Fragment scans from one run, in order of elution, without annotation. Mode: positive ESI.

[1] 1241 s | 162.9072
mid, 5-25%: [105.0334 116.9712 123.0793 140.0822 146.0706]
high, 25-60%: [122.0711]
top, 60-100%: [90.9766 121.0164 139.0270]

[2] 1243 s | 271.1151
low, 0-5%: [65.9074 124.0873 126.9879 225.1098 254.3001]
mid, 5-25%: [135.0033 230.1411]
top, 60-100%: [271.1154]

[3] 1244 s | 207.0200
low, 0-5%: [58.0658 73.0653 83.0607 97.0766 107.0607 147.0802 149.0713 167.0816]
mid, 5-25%: [80.9481 124.0875 148.0868 165.9914 166.0981 184.0018 190.0975]
high, 25-60%: [133.9749 165.1137]
top, 60-100%: [115.9643]

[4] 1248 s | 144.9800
low, 0-5%: [59.0609 85.0398 116.9722 118.9675 122.9700 144.9823]
mid, 5-25%: [62.9295 103.9557]
top, 60-100%: [121.9663]

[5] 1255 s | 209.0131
low, 0-5%: [60.9499 64.9780 80.9482 149.0710 150.1022 166.0979 166.1180 167.0813 167.9854 185.9973 193.8185 199.7948]
mid, 5-25%: [82.9451 117.9596 135.9702 149.0600 168.0771]
top, 60-100%: [150.0664]

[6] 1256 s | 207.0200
low, 0-5%: [58.0658 73.0652 83.0606 89.0601 116.9726 149.0714 156.9909]
mid, 5-25%: [80.9481 124.0872 148.0871 165.9915 166.0977 184.0020 190.0977]
high, 25-60%: [133.9750 165.1137]
top, 60-100%: [115.9642]

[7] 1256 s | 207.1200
low, 0-5%: [58.0658 73.0651 81.0428 83.0605 149.0596 164.8920 167.0810]
mid, 5-25%: [80.9481 124.0870 148.0875 149.0715 165.9912 166.0977 184.0018 190.0975]
high, 25-60%: [133.9748 165.1138]
top, 60-100%: [115.9642]

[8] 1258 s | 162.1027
low, 0-5%: [56.0211 75.9123 89.0413 114.9564 117.9798 122.0716]
mid, 5-25%: [90.9768]
high, 25-60%: [121.0164 139.0270]
top, 60-100%: [162.1025]

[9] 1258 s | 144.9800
low, 0-5%: [85.0398 116.9720 122.9698 144.9823]
mid, 5-25%: [62.9295 103.9557]
top, 60-100%: [121.9663]

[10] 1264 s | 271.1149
low, 0-5%: [51.0759 61.0455 124.0869 162.9984 180.8715 183.9745 225.1094 230.1404]
mid, 5-25%: [135.0027]
top, 60-100%: [271.1151]

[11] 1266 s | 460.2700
low, 0-5%: [57.9250]
mid, 5-25%: [90.9768 123.0786 147.0472 236.7547 330.2753]
high, 25-60%: [135.0806]
top, 60-100%: [119.0857]

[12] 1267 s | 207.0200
low, 0-5%: [58.0658 73.0650 107.0607 149.0717 158.1770]
mid, 5-25%: [80.9482 83.0607 124.0874 148.0872 149.0604 165.9915 166.0978 184.0021 190.0979]
high, 25-60%: [133.9746 165.1138]
top, 60-100%: [115.9643]

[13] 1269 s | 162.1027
low, 0-5%: [95.0601 116.9725 122.0715]
mid, 5-25%: [90.9767]
high, 25-60%: [121.0162 139.0268]
top, 60-100%: [162.1026]

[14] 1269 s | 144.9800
low, 0-5%: [85.0398 116.9721 122.9700 144.9824]
mid, 5-25%: [62.9295 103.9557]
top, 60-100%: [121.9663]

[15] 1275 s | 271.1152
low, 0-5%: [127.8577 162.9981 184.0665 225.1095 230.1401]
mid, 5-25%: [135.0030]
top, 60-100%: [271.1151]

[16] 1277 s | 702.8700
low, 0-5%: [69.9932 131.9294]
mid, 5-25%: [151.0184 312.1002 330.9423 362.9275 603.7684 660.1625]
high, 25-60%: [90.9769 158.9646]
top, 60-100%: [226.9516]

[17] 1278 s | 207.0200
low, 0-5%: [58.0657 66.0104 70.9692 107.0603 111.9943]
mid, 5-25%: [73.0652 80.9482 83.0605 124.0871 148.0867 149.0711 165.9912 166.0979 184.0020 190.0978]
high, 25-60%: [133.9751 165.1137]
top, 60-100%: [115.9642]

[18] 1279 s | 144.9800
low, 0-5%: [85.0398 116.9722 122.9699 144.9823]
mid, 5-25%: [62.9295 103.9556]
top, 60-100%: [121.9663]

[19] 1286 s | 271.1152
low, 0-5%: [124.0875 129.0464 162.9978 231.1250]
mid, 5-25%: [225.1109]
high, 25-60%: [135.0032]
top, 60-100%: [271.1149]

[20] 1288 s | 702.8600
low, 0-5%: [73.0217 179.1099 662.6802]
mid, 5-25%: [362.9240]
high, 25-60%: [90.9768 158.9645]
top, 60-100%: [226.9520]

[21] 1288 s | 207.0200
low, 0-5%: [58.0657 73.0653 83.0610 109.9325 156.9907 194.0298]
mid, 5-25%: [80.9480 124.0872 148.0874 165.9915 166.0980 184.0020 190.0975]
high, 25-60%: [133.9746]
top, 60-100%: [115.9642 165.1138]

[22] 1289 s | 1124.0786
low, 0-5%: [50.0463]
mid, 5-25%: [63.9923 89.8752 163.9310 229.0963 445.4214 560.5188 588.5541 991.8784]
top, 60-100%: [559.5188 587.5502]

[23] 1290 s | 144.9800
low, 0-5%: [80.9395 116.9723 122.9699 144.9824]
mid, 5-25%: [62.9295 103.9557]
top, 60-100%: [121.9663]

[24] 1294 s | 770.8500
low, 0-5%: [83.0347]
mid, 5-25%: [307.2614 362.9315]
high, 25-60%: [90.9768 158.9646]
top, 60-100%: [226.9517]

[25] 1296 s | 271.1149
low, 0-5%: [53.0672 63.9296 64.9780 230.1397]
high, 25-60%: [135.0033]
top, 60-100%: [271.1147]

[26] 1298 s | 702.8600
low, 0-5%: [53.0831 73.0289 83.9009 88.0147 244.2210 688.7675]
mid, 5-25%: [362.9266]
high, 25-60%: [90.9768]
top, 60-100%: [158.9641 226.9518]

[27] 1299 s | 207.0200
low, 0-5%: [72.0984 80.9481 89.9706 107.0607 125.0716 149.0710 156.9907 184.0018]
mid, 5-25%: [73.0650 83.0606 124.0871 148.0874 165.9909 166.0976 190.0971]
high, 25-60%: [133.9744 165.1136]
top, 60-100%: [115.9643]

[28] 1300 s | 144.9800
low, 0-5%: [85.0399 122.9699 144.9824]
mid, 5-25%: [62.9295 103.9557]
top, 60-100%: [121.9663]

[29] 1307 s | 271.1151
low, 0-5%: [55.9516 62.9772 148.0872 162.9989 210.1810]
high, 25-60%: [135.0028]
top, 60-100%: [271.1151]

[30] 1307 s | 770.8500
low, 0-5%: [164.8351 188.8138 244.2935 749.8083]
mid, 5-25%: [362.9272 747.4999]
high, 25-60%: [90.9767]
top, 60-100%: [158.9644 226.9521]

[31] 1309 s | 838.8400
low, 0-5%: [51.0016]
mid, 5-25%: [136.0815 200.9051 203.0028 227.0666 270.0787 308.2294 362.9274]
high, 25-60%: [90.9768 158.9643]
top, 60-100%: [226.9521]

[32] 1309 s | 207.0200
low, 0-5%: [57.9423 63.9324 91.9080 93.1124]
mid, 5-25%: [73.0652 83.0605 124.0872 133.9749 148.0869 149.0711 156.9918 166.0977 184.0021 190.0970]
top, 60-100%: [115.9642 165.1138]

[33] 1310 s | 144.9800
low, 0-5%: [122.9698 144.9823]
mid, 5-25%: [62.9295 103.9557]
top, 60-100%: [121.9663]

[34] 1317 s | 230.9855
low, 0-5%: [60.0642 71.9904 75.9794 107.0610 114.0539 119.9570 135.0034 139.8728 199.0186]
mid, 5-25%: [121.9732 148.0878 149.0719 165.9633 189.1138 190.0983]
top, 60-100%: [90.9768 162.9981]

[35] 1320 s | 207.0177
low, 0-5%: [72.9252]
mid, 5-25%: [73.0652 124.0871 148.0868 149.0715 165.9919 166.0980 190.0987]
high, 25-60%: [133.9751]
top, 60-100%: [115.9644 165.1138]

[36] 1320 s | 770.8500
low, 0-5%: [59.0102 79.9438 97.0927 155.1728 434.7656 486.1768]
mid, 5-25%: [362.9269]
high, 25-60%: [90.9769]
top, 60-100%: [158.9643 226.9519]

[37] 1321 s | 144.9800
low, 0-5%: [122.9699 144.9824]
mid, 5-25%: [62.9295 103.9557]
top, 60-100%: [121.9663]

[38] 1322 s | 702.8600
low, 0-5%: [57.9495 59.0498 71.9837 169.9603 192.9565 226.9308 294.9395 410.2707]
mid, 5-25%: [362.9265]
high, 25-60%: [90.9769 158.9641]
top, 60-100%: [226.9519]

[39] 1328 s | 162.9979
mid, 5-25%: [69.0361 69.9530 93.9853]
high, 25-60%: [121.0166 122.0715 139.0273]
top, 60-100%: [90.9768]

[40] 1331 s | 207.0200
low, 0-5%: [58.0656]
mid, 5-25%: [73.0651 83.0605 124.0868 148.0869 149.0712 166.0976 184.0028 190.0978]
high, 25-60%: [133.9748]
top, 60-100%: [115.9642 165.1138]

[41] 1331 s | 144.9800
low, 0-5%: [122.9700 144.9824]
mid, 5-25%: [62.9295 103.9557]
top, 60-100%: [121.9663]

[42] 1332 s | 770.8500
low, 0-5%: [96.9829 122.1550 248.9183 294.9381 430.9185]
mid, 5-25%: [362.9278]
high, 25-60%: [90.9768 158.9643]
top, 60-100%: [226.9520]

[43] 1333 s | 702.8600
low, 0-5%: [59.0498 71.9069 110.8801 172.0239 227.2009 227.9560 294.9377 300.7081 308.2664 354.6876 361.0057]
mid, 5-25%: [362.9276]
high, 25-60%: [90.9767 158.9644]
top, 60-100%: [226.9518]

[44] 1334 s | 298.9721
low, 0-5%: [115.0376 135.0028 184.8889 230.9858]
high, 25-60%: [90.9767]
top, 60-100%: [162.9981]

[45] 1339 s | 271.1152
low, 0-5%: [60.1503 62.8064 65.7568 91.2727 91.2916 93.5774 104.6655]
high, 25-60%: [135.0031]
top, 60-100%: [271.1153]

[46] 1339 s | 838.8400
low, 0-5%: [84.0460 129.8711 185.9309 226.2616 452.0145 547.8938]
mid, 5-25%: [320.7389 362.9283 430.9135 560.8655]
high, 25-60%: [90.9767 158.9641]
top, 60-100%: [226.9519]

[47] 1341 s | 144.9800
low, 0-5%: [122.9699 144.9823]
mid, 5-25%: [62.9295 103.9557]
top, 60-100%: [121.9663]

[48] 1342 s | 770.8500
low, 0-5%: [108.0673 326.0565 371.3795 430.9119 449.3149 512.1444 636.0903]
high, 25-60%: [362.9283]
top, 60-100%: [90.9768 158.9645 226.9520]

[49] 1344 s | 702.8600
low, 0-5%: [55.9147 57.9477 62.0665 226.9747 294.9391 341.9481]
mid, 5-25%: [59.0497 362.9273]
high, 25-60%: [90.9767]
top, 60-100%: [158.9643 226.9520]

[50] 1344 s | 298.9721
low, 0-5%: [63.9741 94.8616 130.1548 135.0033 164.0018 184.8894 194.1873]
mid, 5-25%: [230.9859]
high, 25-60%: [90.9768]
top, 60-100%: [162.9980]

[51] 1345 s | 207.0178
mid, 5-25%: [58.0658 73.0652 83.0607 107.0607 123.0441 124.0871 133.9748 148.0873 149.0706 166.0974 175.8952 190.0977]
top, 60-100%: [115.9642 165.1135]

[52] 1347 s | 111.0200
low, 0-5%: [69.0450 70.0291 78.9993 83.0606 87.0041 106.0151]
mid, 5-25%: [89.0021 98.0074]
high, 25-60%: [70.0655 97.0097]
top, 60-100%: [88.0044]

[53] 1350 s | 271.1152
low, 0-5%: [85.0264 118.9236 123.9064 152.1873 155.9719 182.9238 203.0668 230.1402]
high, 25-60%: [135.0030]
top, 60-100%: [271.1154]

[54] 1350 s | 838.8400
low, 0-5%: [298.7015 422.3461 485.5671 512.4081 766.4204]
mid, 5-25%: [90.9770 362.9270 430.9147]
high, 25-60%: [158.9645]
top, 60-100%: [226.9521]

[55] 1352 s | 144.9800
low, 0-5%: [122.9699 144.9823]
mid, 5-25%: [62.9295 103.9557]
top, 60-100%: [121.9663]

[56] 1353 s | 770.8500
low, 0-5%: [60.0345 161.9724 181.9252 294.9401 300.9105 586.5084 704.1526]
mid, 5-25%: [362.9276]
high, 25-60%: [90.9767 158.9645]
top, 60-100%: [226.9519]

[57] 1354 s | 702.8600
low, 0-5%: [59.0499 59.9190 89.0608 102.0675 107.8972 227.2013 294.9392 431.0165 481.4440 527.6361 675.1321 685.4966]
mid, 5-25%: [362.9268]
high, 25-60%: [90.9767]
top, 60-100%: [158.9642 226.9519]

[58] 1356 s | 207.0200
mid, 5-25%: [73.0653 106.1068 124.0871 133.9749 148.0871 149.0600 166.0979 184.0021 190.0978]
top, 60-100%: [115.9643 165.1136]

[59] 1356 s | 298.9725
low, 0-5%: [87.0442 135.0031 167.1526 184.8885 230.9859 273.7428]
high, 25-60%: [90.9767]
top, 60-100%: [162.9980]

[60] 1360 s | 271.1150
low, 0-5%: [64.0566 80.9713 90.9764 97.0793 225.1096 230.1401]
mid, 5-25%: [162.9980]
high, 25-60%: [135.0030]
top, 60-100%: [271.1147]

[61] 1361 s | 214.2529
low, 0-5%: [57.0703]
top, 60-100%: [214.2532]

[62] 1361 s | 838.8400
low, 0-5%: [53.0773 105.0238 148.9421 154.8354 335.3131 369.1824 373.8593 434.7739 463.6829 487.0526 550.7531 687.3049 776.8249]
mid, 5-25%: [362.9276 430.9145]
high, 25-60%: [90.9766 158.9643]
top, 60-100%: [226.9517]

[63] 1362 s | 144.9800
low, 0-5%: [122.9700 144.9823]
mid, 5-25%: [62.9295 103.9556]
top, 60-100%: [121.9662]

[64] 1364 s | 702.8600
low, 0-5%: [59.0497 71.9046 126.0710 129.0455 234.8218 294.9388 430.9166 486.4881]
mid, 5-25%: [362.9286]
high, 25-60%: [90.9767 158.9643]
top, 60-100%: [226.9518]

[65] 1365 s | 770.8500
low, 0-5%: [121.1597 258.9610 270.8994 294.9384 396.4099 430.9139 597.2797 735.2559 735.3907]
mid, 5-25%: [362.9271]
high, 25-60%: [90.9768]
top, 60-100%: [158.9642 226.9518]

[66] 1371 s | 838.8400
low, 0-5%: [89.0298 126.8986 210.8653 294.9391 630.9586]
mid, 5-25%: [362.9273 430.9125]
high, 25-60%: [90.9768 158.9641]
top, 60-100%: [226.9521]

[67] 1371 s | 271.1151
low, 0-5%: [56.9608 90.9765 124.0875 149.9281 206.9816 225.1098]
high, 25-60%: [135.0029]
top, 60-100%: [271.1154]

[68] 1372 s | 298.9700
low, 0-5%: [79.1128 135.0032 176.1142 230.9861]
high, 25-60%: [90.9768]
top, 60-100%: [162.9979]

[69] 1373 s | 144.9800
low, 0-5%: [122.9699 144.9823]
mid, 5-25%: [62.9295 103.9557]
top, 60-100%: [121.9663]

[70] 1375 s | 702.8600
low, 0-5%: [57.0097 75.8773 107.9155 227.9559 294.9379 382.6744]
mid, 5-25%: [362.9265]
high, 25-60%: [90.9767]
top, 60-100%: [158.9644 226.9518]

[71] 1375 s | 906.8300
mid, 5-25%: [74.9421 91.0573 239.0972 309.1375 362.9295 390.8843 430.9153 586.2020]
high, 25-60%: [90.9768 158.9641]
top, 60-100%: [226.9517]

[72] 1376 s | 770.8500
low, 0-5%: [71.9880 294.9388 371.0588 430.9128]
mid, 5-25%: [362.9271]
high, 25-60%: [90.9766 158.9642]
top, 60-100%: [226.9517]

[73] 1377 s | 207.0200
low, 0-5%: [119.1572]
mid, 5-25%: [73.0651 83.0605 107.0607 124.0867 148.0868 165.9925 166.0976 184.0010 190.0978]
high, 25-60%: [133.9749]
top, 60-100%: [115.9643 165.1136]

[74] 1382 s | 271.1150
low, 0-5%: [162.9982 225.1075]
mid, 5-25%: [135.0028]
top, 60-100%: [271.1153]

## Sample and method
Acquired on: Q-Exactive plus
Study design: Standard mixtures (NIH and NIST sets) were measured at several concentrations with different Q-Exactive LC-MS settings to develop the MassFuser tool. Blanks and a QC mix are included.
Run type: blank
Title: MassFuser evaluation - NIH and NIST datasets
